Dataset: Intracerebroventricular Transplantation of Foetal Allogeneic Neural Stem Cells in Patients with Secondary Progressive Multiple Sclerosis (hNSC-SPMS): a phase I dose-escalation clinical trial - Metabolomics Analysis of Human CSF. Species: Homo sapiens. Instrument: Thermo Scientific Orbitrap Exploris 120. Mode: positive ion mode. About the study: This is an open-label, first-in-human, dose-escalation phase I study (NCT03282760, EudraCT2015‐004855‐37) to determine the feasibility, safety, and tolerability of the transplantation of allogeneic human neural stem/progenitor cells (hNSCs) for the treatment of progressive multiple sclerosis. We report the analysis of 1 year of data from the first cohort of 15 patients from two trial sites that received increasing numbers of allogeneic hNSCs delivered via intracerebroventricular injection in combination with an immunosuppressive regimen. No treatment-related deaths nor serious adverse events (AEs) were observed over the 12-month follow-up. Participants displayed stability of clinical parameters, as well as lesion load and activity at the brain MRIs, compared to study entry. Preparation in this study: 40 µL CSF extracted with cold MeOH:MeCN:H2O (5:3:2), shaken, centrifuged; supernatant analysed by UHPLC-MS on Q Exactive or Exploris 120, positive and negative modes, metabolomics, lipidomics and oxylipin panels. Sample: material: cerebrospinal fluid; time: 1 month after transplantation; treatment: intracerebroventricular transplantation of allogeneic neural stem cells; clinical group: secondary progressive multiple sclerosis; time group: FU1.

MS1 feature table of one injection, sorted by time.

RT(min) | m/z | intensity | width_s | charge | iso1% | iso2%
1.16 | 327.253 | 6.8e4 | 65 | - | - | -
1.16 | 630.192 | 6.5e4 | 57 | - | - | -
1.17 | 100.040 | 5.9e4 | 55 | - | - | -
1.18 | 119.029 | 7.7e4 | 2 | - | - | -
1.18 | 98.016 | 6.9e4 | 1 | - | - | -
1.19 | 234.947 | 1.7e5 | 38 | - | - | -
1.19 | 100.011 | 2.2e5 | 55 | - | - | -
1.19 | 70.013 | 1.7e5 | 6 | - | - | -
1.20 | 594.158 | 8.6e4 | 67 | - | - | -
1.20 | 130.905 | 5.2e4 | 45 | - | - | -
1.21 | 119.029 | 9.5e4 | 2 | - | - | -
1.21 | 629.196 | 8.6e4 | 63 | - | - | -
1.22 | 99.514 | 8.2e4 | 5 | - | - | -
1.22 | 341.269 | 9.9e4 | 61 | - | - | -
1.22 | 147.055 | 9.5e4 | 4 | - | - | -
1.23 | 225.060 | 9.2e4 | 62 | - | - | -
1.23 | 95.086 | 5.0e4 | 43 | - | - | -
1.25 | 369.352 | 9.8e4 | 59 | 1 | 27 | -
1.25 | 119.029 | 8.7e4 | 2 | - | - | -
1.25 | 90.507 | 3.7e5 | 3 | - | - | -
1.25 | 98.016 | 7.4e4 | 8 | - | - | -
1.26 | 429.089 | 5.3e4 | 43 | - | - | -
1.26 | 112.519 | 5.1e4 | 5 | - | - | -
1.26 | 355.070 | 1.4e5 | 67 | - | - | -
1.27 | 285.206 | 5.8e4 | 62 | - | - | -
1.27 | 299.079 | 6.0e4 | 49 | - | - | -
1.29 | 120.089 | 6.1e4 | 58 | - | - | -
1.30 | 119.029 | 8.7e4 | 5 | - | - | -
1.30 | 135.081 | 5.6e4 | 54 | - | - | -
1.30 | 224.067 | 5.5e4 | 65 | - | - | -
1.31 | 130.967 | 1.9e5 | 43 | - | - | -
1.31 | 156.966 | 9.9e4 | 39 | - | - | -
1.31 | 556.173 | 5.9e4 | 35 | - | - | -
1.31 | 170.488 | 5.0e4 | 33 | - | - | -
1.32 | 148.977 | 2.0e5 | 42 | - | - | -
1.33 | 81.521 | 2.7e5 | 29 | - | - | -
1.33 | 142.959 | 1.0e5 | 49 | - | - | -
1.33 | 151.075 | 6.0e4 | 16 | - | - | -
1.33 | 87.506 | 7.3e4 | 3 | - | - | -
1.33 | 173.081 | 6.1e4 | 9 | - | - | -
1.34 | 367.150 | 8.8e4 | 12 | - | - | -
1.34 | 234.132 | 5.1e4 | 38 | - | - | -
1.34 | 119.086 | 5.0e5 | 61 | - | - | -
1.34 | 90.507 | 3.7e5 | 1 | - | - | -
1.34 | 79.018 | 2.3e5 | 6 | - | - | -
1.35 | 154.967 | 1.0e5 | 48 | - | - | -
1.36 | 84.081 | 1.0e5 | 18 | - | - | -
1.36 | 262.092 | 1.1e5 | 12 | - | - | -
1.36 | 299.062 | 1.1e5 | 56 | - | - | -
1.36 | 98.016 | 7.1e4 | 8 | - | - | -
1.37 | 157.974 | 9.9e4 | 58 | - | - | -
1.37 | 176.013 | 8.9e4 | 43 | - | - | -
1.37 | 185.963 | 5.0e4 | 20 | - | - | -
1.38 | 284.267 | 7.5e4 | 58 | - | - | -
1.39 | 223.064 | 8.4e5 | 68 | - | - | -
1.39 | 120.024 | 7.3e4 | 22 | - | - | -
1.39 | 234.957 | 5.2e4 | 42 | - | - | -
1.40 | 158.003 | 4.1e5 | 48 | - | - | -
1.40 | 183.986 | 8.5e4 | 27 | - | - | -
1.41 | 112.528 | 5.5e5 | 42 | - | - | -
1.41 | 255.232 | 3.4e5 | 68 | - | - | -
1.41 | 99.514 | 7.4e4 | 3 | - | - | -
1.42 | 86.006 | 9.2e4 | 15 | - | - | -
1.42 | 140.962 | 8.1e4 | 31 | - | - | -
1.42 | 108.518 | 9.4e4 | 58 | - | - | -
1.42 | 333.291 | 5.1e4 | 24 | - | - | -
1.43 | 124.039 | 1.4e5 | 68 | - | - | -
1.43 | 239.237 | 1.3e5 | 56 | - | - | -
1.43 | 143.040 | 1.0e5 | 43 | - | - | -
1.43 | 145.050 | 8.6e5 | 68 | - | - | -
1.43 | 120.081 | 4.5e5 | 13 | - | - | -
1.43 | 130.008 | 8.3e4 | 45 | - | - | -
1.43 | 178.975 | 6.5e4 | 11 | - | - | -
1.43 | 87.506 | 5.7e4 | 3 | - | - | -
1.44 | 87.081 | 2.3e5 | 47 | - | - | -
1.44 | 101.096 | 1.5e5 | 52 | - | - | -
1.44 | 256.235 | 6.7e4 | 58 | - | - | -
1.44 | 121.065 | 3.6e5 | 24 | - | - | -
1.44 | 155.107 | 7.6e4 | 58 | - | - | -
1.45 | 188.000 | 1.3e5 | 51 | - | - | -
1.45 | 99.044 | 1.1e5 | 58 | - | - | -
1.45 | 555.176 | 8.4e4 | 62 | - | - | -
1.45 | 101.012 | 7.2e4 | 13 | - | - | -
1.45 | 305.899 | 7.1e4 | 29 | - | - | -
1.45 | 217.034 | 5.5e4 | 9 | - | - | -
1.45 | 241.884 | 5.4e4 | 32 | - | - | -
1.45 | 90.507 | 3.6e5 | 4 | - | - | -
1.45 | 265.253 | 8.7e4 | 57 | - | - | -
1.45 | 98.016 | 8.6e4 | 3 | - | - | -
1.46 | 283.227 | 5.2e4 | 35 | - | - | -
1.47 | 113.030 | 6.4e4 | 15 | - | - | -
1.47 | 90.507 | 2.6e5 | 2 | - | - | -
1.47 | 155.974 | 1.0e5 | 55 | - | - | -
1.47 | 269.248 | 5.6e4 | 55 | - | - | -
1.47 | 148.019 | 5.4e4 | 42 | - | - | -
1.47 | 125.071 | 5.4e4 | 18 | - | - | -
1.48 | 118.086 | 8.6e5 | 24 | - | - | -
1.48 | 465.127 | 1.8e5 | 59 | - | - | -
1.48 | 119.029 | 9.3e4 | 10 | - | - | -
1.48 | 267.268 | 6.8e4 | 42 | - | - | -
1.48 | 167.963 | 1.0e5 | 54 | - | - | -
1.49 | 283.263 | 3.2e5 | 60 | - | - | -
1.49 | 159.965 | 7.2e4 | 34 | - | - | -
1.49 | 282.910 | 7.0e4 | 34 | - | - | -
1.49 | 173.081 | 6.6e4 | 11 | - | - | -
1.50 | 114.972 | 1.3e5 | 49 | - | - | -
1.50 | 171.102 | 5.1e4 | 6 | - | - | -
1.51 | 200.972 | 2.1e5 | 53 | - | - | -
1.51 | 101.509 | 1.2e5 | 57 | - | - | -
1.52 | 171.993 | 2.6e5 | 44 | - | - | -
1.52 | 199.988 | 1.7e5 | 46 | - | - | -
1.52 | 456.168 | 8.4e4 | 53 | - | - | -
1.52 | 200.000 | 1.2e5 | 59 | - | - | -
1.52 | 193.930 | 8.5e4 | 41 | - | - | -
1.54 | 125.986 | 9.0e4 | 52 | - | - | -
1.54 | 109.101 | 5.6e4 | 40 | - | - | -
1.55 | 224.063 | 1.3e5 | 67 | - | - | -
1.55 | 142.962 | 1.2e5 | 58 | - | - | -
1.55 | 101.079 | 7.0e4 | 20 | - | - | -
1.55 | 167.999 | 8.3e4 | 44 | - | - | -
1.55 | 113.029 | 6.4e4 | 3 | - | - | -
1.56 | 98.016 | 7.8e4 | 5 | - | - | -
1.56 | 143.959 | 6.8e4 | 54 | - | - | -
1.56 | 112.520 | 6.3e4 | 8 | - | - | -
1.56 | 186.981 | 1.3e5 | 61 | - | - | -
1.56 | 157.086 | 5.8e4 | 2 | - | - | -
1.56 | 129.979 | 5.8e4 | 48 | - | - | -
1.57 | 100.510 | 8.7e5 | 64 | - | - | -
1.57 | 90.507 | 3.6e5 | 1 | - | - | -
1.57 | 99.514 | 7.9e4 | 3 | - | - | -
1.57 | 119.029 | 1.0e5 | 4 | - | - | -
1.57 | 149.953 | 3.1e5 | 54 | - | - | -
1.57 | 87.506 | 5.0e4 | 7 | - | - | -
1.58 | 276.897 | 8.6e4 | 35 | - | - | -
1.59 | 98.016 | 8.4e4 | 4 | - | - | -
1.59 | 101.012 | 7.7e4 | 4 | - | - | -
1.59 | 122.058 | 6.2e4 | 21 | - | - | -
1.59 | 78.999 | 5.6e4 | 56 | - | - | -
1.59 | 83.086 | 5.4e4 | 14 | - | - | -
1.59 | 175.090 | 6.9e4 | 65 | - | - | -
1.60 | 113.030 | 5.1e4 | 11 | - | - | -
1.61 | 304.891 | 7.5e4 | 34 | - | - | -
1.61 | 91.028 | 5.9e4 | 46 | - | - | -
1.61 | 173.081 | 6.7e4 | 8 | - | - | -
1.61 | 90.507 | 3.7e5 | 4 | - | - | -
1.62 | 151.950 | 1.8e5 | 52 | - | - | -
1.63 | 115.039 | 1.1e5 | 58 | - | - | -
1.65 | 296.038 | 5.2e4 | 28 | - | - | -
1.66 | 90.507 | 3.3e5 | 5 | - | - | -
1.66 | 441.189 | 8.8e4 | 18 | - | - | -
1.66 | 300.261 | 6.6e4 | 46 | - | - | -
1.66 | 103.039 | 2.1e5 | 53 | - | - | -
1.67 | 157.086 | 6.7e4 | 12 | - | - | -
1.69 | 204.967 | 6.3e4 | 14 | - | - | -
1.69 | 176.972 | 2.8e5 | 44 | - | - | -
1.69 | 129.055 | 7.5e4 | 54 | - | - | -
1.70 | 215.016 | 1.2e5 | 5 | - | - | -
1.70 | 186.956 | 4.8e5 | 45 | - | - | -
1.70 | 112.519 | 5.5e4 | 6 | - | - | -
1.71 | 194.118 | 1.4e5 | 2 | - | - | -
1.72 | 281.248 | 1.6e5 | 67 | - | - | -
1.73 | 240.181 | 4.7e5 | 2 | - | - | -
1.73 | 247.167 | 1.6e5 | 1 | - | - | -
1.73 | 169.960 | 6.8e4 | 37 | - | - | -
1.73 | 252.073 | 1.7e5 | 1 | - | - | -
1.73 | 173.078 | 7.5e4 | 2 | - | - | -
1.74 | 220.118 | 8.0e4 | 1 | - | - | -
1.74 | 233.100 | 6.3e4 | 2 | - | - | -
1.74 | 263.237 | 6.2e4 | 60 | - | - | -
1.75 | 143.070 | 6.5e4 | 31 | - | - | -
1.75 | 365.194 | 6.1e4 | 11 | - | - | -
1.75 | 232.154 | 3.2e5 | 1 | - | - | -
1.75 | 119.029 | 1.0e5 | 6 | - | - | -
1.75 | 156.042 | 8.1e4 | 12 | - | - | -
1.75 | 159.026 | 5.2e5 | 1 | - | - | -
1.75 | 277.126 | 2.8e5 | 2 | - | - | -
1.75 | 219.107 | 2.3e5 | 1 | - | - | -
1.75 | 280.997 | 1.7e5 | 2 | - | - | -
1.75 | 166.086 | 8.6e4 | 4 | - | - | -
1.75 | 179.539 | 7.8e4 | 1 | - | - | -
1.75 | 322.023 | 6.8e4 | 1 | - | - | -
1.75 | 189.980 | 5.7e4 | 4 | - | - | -
1.76 | 173.128 | 3.2e5 | 1 | - | - | -
1.76 | 247.115 | 1.1e5 | 1 | - | - | -
1.76 | 166.084 | 7.7e4 | 3 | - | - | -
1.76 | 174.112 | 6.6e4 | 2 | - | - | -
1.76 | 195.110 | 5.5e4 | 1 | - | - | -
1.76 | 123.964 | 8.9e5 | 4 | - | - | -
1.76 | 157.084 | 4.6e5 | 2 | - | - | -
1.76 | 247.129 | 2.1e5 | 1 | - | - | -
1.76 | 136.112 | 1.1e5 | 3 | - | - | -
1.76 | 234.132 | 7.0e4 | 3 | - | - | -
1.76 | 141.995 | 5.0e4 | 7 | - | - | -
1.77 | 117.530 | 8.8e4 | 6 | - | - | -
1.77 | 258.218 | 8.6e4 | 2 | - | - | -
1.77 | 181.988 | 6.7e4 | 5 | - | - | -
1.77 | 147.038 | 2.7e5 | 1 | - | - | -
1.77 | 275.110 | 1.8e5 | 1 | - | - | -
1.77 | 321.152 | 1.2e5 | 1 | - | - | -
1.77 | 316.197 | 8.8e4 | 1 | - | - | -
1.77 | 200.996 | 7.2e4 | 8 | - | - | -
1.77 | 147.977 | 7.1e4 | 4 | - | - | -
1.77 | 147.031 | 6.6e4 | 7 | - | - | -
1.77 | 295.227 | 6.1e4 | 57 | - | - | -
1.78 | 159.092 | 2.8e5 | 1 | - | - | -
1.78 | 187.094 | 2.2e5 | 1 | - | - | -
1.78 | 183.988 | 2.0e5 | 55 | - | - | -
1.78 | 152.107 | 1.9e5 | 1 | - | - | -
1.78 | 146.060 | 1.5e5 | 1 | - | - | -
1.78 | 194.975 | 1.3e5 | 14 | - | - | -
1.78 | 201.073 | 1.1e5 | 1 | - | - | -
1.78 | 117.960 | 1.0e5 | 5 | - | - | -
1.78 | 101.060 | 8.2e4 | 47 | - | - | -
1.78 | 127.075 | 6.7e4 | 39 | - | - | -
1.78 | 88.076 | 6.1e4 | 3 | - | - | -
1.78 | 155.991 | 5.9e4 | 6 | - | - | -
1.78 | 83.060 | 5.8e4 | 6 | - | - | -
1.78 | 506.963 | 3.5e5 | 1 | - | - | -
1.78 | 140.068 | 3.4e5 | 4 | - | - | -
1.78 | 508.961 | 3.3e5 | 1 | - | - | -
1.78 | 182.069 | 2.2e5 | 1 | - | - | -
1.78 | 153.949 | 1.2e5 | 54 | - | - | -
1.78 | 522.936 | 1.1e5 | 1 | - | - | -
1.78 | 174.128 | 9.6e4 | 57 | - | - | -
1.78 | 98.016 | 8.9e4 | 3 | - | - | -
1.78 | 91.006 | 8.8e4 | 3 | - | - | -
1.78 | 158.081 | 8.6e4 | 32 | - | - | -
1.78 | 279.232 | 8.4e4 | 66 | - | - | -
1.78 | 524.935 | 8.2e4 | 2 | - | - | -
1.78 | 89.011 | 6.6e4 | 16 | - | - | -
1.78 | 171.959 | 6.6e4 | 37 | - | - | -
1.78 | 183.102 | 5.8e4 | 3 | - | - | -
1.78 | 145.035 | 5.7e4 | 18 | - | - | -
1.78 | 174.029 | 5.7e4 | 5 | - | - | -
1.78 | 80.050 | 5.5e4 | 5 | - | - | -
1.79 | 119.030 | 1.1e5 | 3 | - | - | -
1.79 | 115.075 | 9.2e4 | 3 | - | - | -
1.79 | 668.177 | 7.4e4 | 66 | - | - | -
1.79 | 178.991 | 6.6e4 | 8 | - | - | -
1.79 | 560.132 | 6.1e4 | 4 | - | - | -
1.79 | 142.086 | 5.4e4 | 5 | - | - | -
1.79 | 169.097 | 5.0e4 | 3 | - | - | -
1.79 | 158.096 | 3.9e5 | 1 | - | - | -
1.79 | 319.136 | 2.4e5 | 1 | - | - | -
1.79 | 114.964 | 9.5e4 | 52 | - | - | -
1.79 | 112.967 | 9.1e4 | 28 | - | - | -
1.79 | 102.509 | 8.3e4 | 2 | - | - | -
1.79 | 211.094 | 7.8e4 | 2 | - | - | -
1.79 | 251.201 | 6.7e4 | 59 | - | - | -
1.79 | 153.091 | 6.1e4 | 3 | - | - | -
1.80 | 372.259 | 3.9e5 | 1 | - | - | -
1.80 | 227.125 | 7.9e4 | 2 | - | - | -
1.80 | 328.916 | 7.7e4 | 5 | - | - | -
1.80 | 235.206 | 7.3e4 | 57 | - | - | -
1.80 | 173.081 | 7.1e4 | 4 | - | - | -
1.80 | 167.107 | 6.3e4 | 3 | - | - | -
1.80 | 172.097 | 5.9e4 | 2 | - | - | -
1.80 | 141.091 | 5.8e4 | 58 | - | - | -
1.80 | 313.237 | 5.3e4 | 13 | - | - | -
1.80 | 246.170 | 6.3e5 | 1 | - | - | -
1.80 | 183.099 | 4.0e5 | 1 | - | - | -
1.80 | 225.110 | 2.5e5 | 2 | - | - | -
1.80 | 143.107 | 1.4e5 | 1 | - | - | -
1.80 | 201.110 | 1.0e5 | 1 | - | - | -
1.80 | 393.210 | 7.4e5 | 1 | - | - | -
1.80 | 199.094 | 2.4e5 | 1 | - | - | -
1.80 | 215.089 | 2.0e5 | 2 | - | - | -
1.80 | 255.157 | 8.5e4 | 2 | - | - | -
1.81 | 245.100 | 8.8e5 | 1 | - | - | -
1.81 | 891.847 | 8.1e5 | 1 | - | - | -
1.81 | 786.806 | 6.1e5 | 1 | - | - | -
1.81 | 836.232 | 2.4e5 | 2 | - | - | -
1.82 | 253.165 | 7.6e5 | 1 | - | - | -
1.82 | 416.251 | 5.6e5 | 2 | - | - | -
1.82 | 265.118 | 2.8e5 | 1 | - | - | -
1.83 | 289.126 | 7.9e5 | 1 | - | - | -
1.83 | 829.697 | 4.4e5 | 2 | - | - | -
1.83 | 664.160 | 2.9e5 | 1 | - | - | -
1.83 | 797.160 | 2.2e5 | 2 | - | - | -
1.83 | 459.257 | 2.1e5 | 2 | - | - | -
1.83 | 890.885 | 2.0e5 | 3 | - | - | -
1.83 | 663.859 | 2.0e5 | 1 | - | - | -
1.83 | 830.200 | 1.6e5 | 2 | - | - | -
1.83 | 829.447 | 1.6e5 | 2 | - | - | -
1.83 | 756.544 | 3.4e5 | 1 | - | - | -
1.83 | 185.128 | 3.3e5 | 1 | - | - | -
1.83 | 688.549 | 2.8e5 | 1 | - | - | -
1.83 | 797.107 | 2.7e5 | 2 | - | - | -
1.83 | 797.267 | 2.4e5 | 2 | - | - | -
1.83 | 737.955 | 2.4e5 | 2 | - | - | -
1.83 | 303.141 | 2.3e5 | 2 | - | - | -
1.83 | 737.397 | 2.3e5 | 2 | - | - | -
1.83 | 688.595 | 2.1e5 | 2 | - | - | -
1.83 | 658.570 | 2.1e5 | 2 | - | - | -
1.83 | 107.020 | 2.1e5 | 41 | - | - | -
1.83 | 688.503 | 2.1e5 | 1 | - | - | -
1.83 | 934.321 | 2.0e5 | 1 | - | - | -
1.83 | 756.497 | 2.0e5 | 1 | - | - | -
1.83 | 841.171 | 2.0e5 | 2 | - | - | -
1.83 | 836.074 | 1.7e5 | 2 | - | - | -
1.83 | 298.186 | 1.4e5 | 2 | - | - | -
1.83 | 722.338 | 1.2e5 | 2 | - | - | -
1.84 | 158.118 | 7.7e5 | 1 | - | - | -
1.84 | 757.253 | 3.6e5 | 2 | - | - | -
1.84 | 829.572 | 3.6e5 | 2 | - | - | -
1.84 | 794.270 | 2.9e5 | 2 | - | - | -
1.84 | 211.130 | 2.6e5 | 1 | - | - | -
1.84 | 890.944 | 2.4e5 | 1 | - | - | -
1.84 | 841.279 | 2.0e5 | 2 | - | - | -
1.84 | 797.056 | 1.6e5 | 2 | - | - | -
1.84 | 223.094 | 1.6e5 | 2 | - | - | -
1.84 | 253.141 | 1.4e5 | 3 | - | - | -
1.84 | 757.153 | 1.4e5 | 1 | - | - | -
1.84 | 722.385 | 1.0e5 | 1 | - | - | -
1.84 | 136.062 | 9.8e4 | 11 | - | - | -
1.84 | 170.118 | 4.7e5 | 1 | - | - | -
1.84 | 171.138 | 2.8e5 | 2 | - | - | -
1.84 | 882.410 | 2.1e5 | 2 | - | - | -
1.84 | 797.213 | 2.1e5 | 2 | - | - | -
1.84 | 836.021 | 2.0e5 | 2 | - | - | -
1.84 | 658.613 | 1.9e5 | 2 | - | - | -
1.84 | 183.102 | 1.9e5 | 2 | - | - | -
1.84 | 688.640 | 1.9e5 | 1 | - | - | -
1.84 | 192.976 | 1.7e5 | 38 | - | - | -
1.84 | 756.639 | 1.7e5 | 1 | - | - | -
1.84 | 756.449 | 1.4e5 | 3 | 3 | 106 | -
1.84 | 169.086 | 1.1e5 | 6 | - | - | -
1.84 | 721.337 | 4.1e5 | 2 | - | - | -
1.84 | 259.115 | 3.6e5 | 3 | - | - | -
1.84 | 190.979 | 3.0e5 | 39 | - | - | -
1.84 | 257.099 | 2.3e5 | 1 | - | - | -
1.84 | 835.970 | 2.2e5 | 1 | - | - | -
1.85 | 213.142 | 5.9e5 | 2 | - | - | -
1.85 | 259.151 | 4.4e5 | 1 | - | - | -
1.85 | 252.157 | 2.7e5 | 1 | - | - | -
1.85 | 363.238 | 2.5e5 | 3 | - | - | -
1.85 | 385.220 | 2.5e5 | 2 | - | - | -
1.85 | 102.509 | 1.9e5 | 6 | - | - | -
1.85 | 797.320 | 1.4e5 | 2 | - | - | -
1.85 | 99.013 | 6.0e5 | 58 | - | - | -
1.85 | 111.969 | 3.4e5 | 10 | - | - | -
1.85 | 99.011 | 2.9e5 | 7 | - | - | -
1.85 | 115.964 | 2.5e5 | 10 | - | - | -
1.85 | 721.385 | 2.3e5 | 3 | - | - | -
1.85 | 757.352 | 1.4e5 | 2 | - | - | -
1.85 | 169.086 | 1.3e5 | 9 | - | - | -
1.85 | 237.110 | 1.0e5 | 2 | - | - | -
1.86 | 68.993 | 5.1e5 | 41 | - | - | -
1.86 | 764.204 | 2.1e5 | 4 | - | - | -
1.86 | 794.172 | 1.1e5 | 1 | - | - | -
1.86 | 318.887 | 1.0e5 | 6 | - | - | -
1.86 | 959.273 | 1.7e5 | 2 | - | - | -
1.86 | 594.159 | 1.3e5 | 7 | - | - | -
1.87 | 287.889 | 2.6e5 | 6 | - | - | -
1.87 | 862.727 | 2.2e5 | 3 | - | - | -
1.87 | 966.387 | 1.9e5 | 4 | - | - | -
1.87 | 257.168 | 1.8e5 | 2 | - | - | -
1.87 | 328.915 | 1.7e5 | 5 | - | - | -
1.87 | 862.602 | 1.6e5 | 3 | - | - | -
1.87 | 766.868 | 1.6e5 | 3 | 3 | 116 | -
1.87 | 119.029 | 1.5e5 | 5 | - | - | -
1.87 | 859.351 | 1.4e5 | 4 | - | - | -
1.87 | 255.120 | 1.1e5 | 2 | - | - | -
1.87 | 209.115 | 1.1e5 | 3 | - | - | -
1.87 | 356.228 | 8.9e5 | 1 | - | - | -
1.87 | 321.131 | 3.0e5 | 1 | - | - | -
1.87 | 90.005 | 1.7e5 | 15 | - | - | -
1.87 | 114.965 | 1.5e5 | 11 | - | - | -
1.87 | 891.513 | 1.1e5 | 3 | - | - | -
1.87 | 769.647 | 9.9e4 | 3 | - | - | -
1.87 | 101.509 | 9.5e4 | 3 | - | - | -
1.88 | 112.528 | 5.2e5 | 22 | - | - | -
1.88 | 102.034 | 3.9e5 | 7 | - | - | -
1.88 | 243.120 | 2.2e5 | 1 | - | - | -
1.88 | 111.519 | 2.0e5 | 12 | - | - | -
1.88 | 170.096 | 1.9e5 | 18 | - | - | -
1.88 | 837.965 | 1.8e5 | 3 | - | - | -
1.88 | 862.476 | 1.3e5 | 2 | 2 | 90 | -
1.88 | 209.128 | 3.0e5 | 1 | - | - | -
1.88 | 94.045 | 2.2e5 | 11 | - | - | -
1.88 | 236.126 | 2.0e5 | 1 | - | - | -
1.88 | 301.126 | 1.8e5 | 1 | - | - | -
1.88 | 91.505 | 1.8e5 | 18 | - | - | -
1.88 | 251.125 | 1.6e5 | 6 | - | - | -
1.88 | 859.726 | 1.5e5 | 4 | - | - | -
1.88 | 485.113 | 1.5e5 | 23 | - | - | -
1.88 | 766.757 | 1.3e5 | 1 | 3 | 102 | -
1.88 | 152.047 | 1.3e5 | 5 | - | - | -
1.88 | 865.601 | 1.3e5 | 3 | - | - | -
1.88 | 84.081 | 1.1e5 | 6 | - | - | -
1.88 | 834.713 | 9.5e4 | 2 | - | - | -
1.88 | 142.961 | 9.2e4 | 5 | - | - | -
1.88 | 178.991 | 7.3e4 | 6 | - | - | -
1.89 | 154.556 | 7.0e5 | 1 | - | - | -
1.89 | 272.058 | 6.5e5 | 1 | - | - | -
1.89 | 98.014 | 5.1e5 | 43 | - | - | -
1.89 | 143.048 | 4.9e5 | 1 | - | - | -
1.89 | 217.191 | 4.8e5 | 1 | - | - | -
1.89 | 212.126 | 4.2e5 | 2 | - | - | -
1.89 | 287.146 | 3.8e5 | 1 | - | - | -
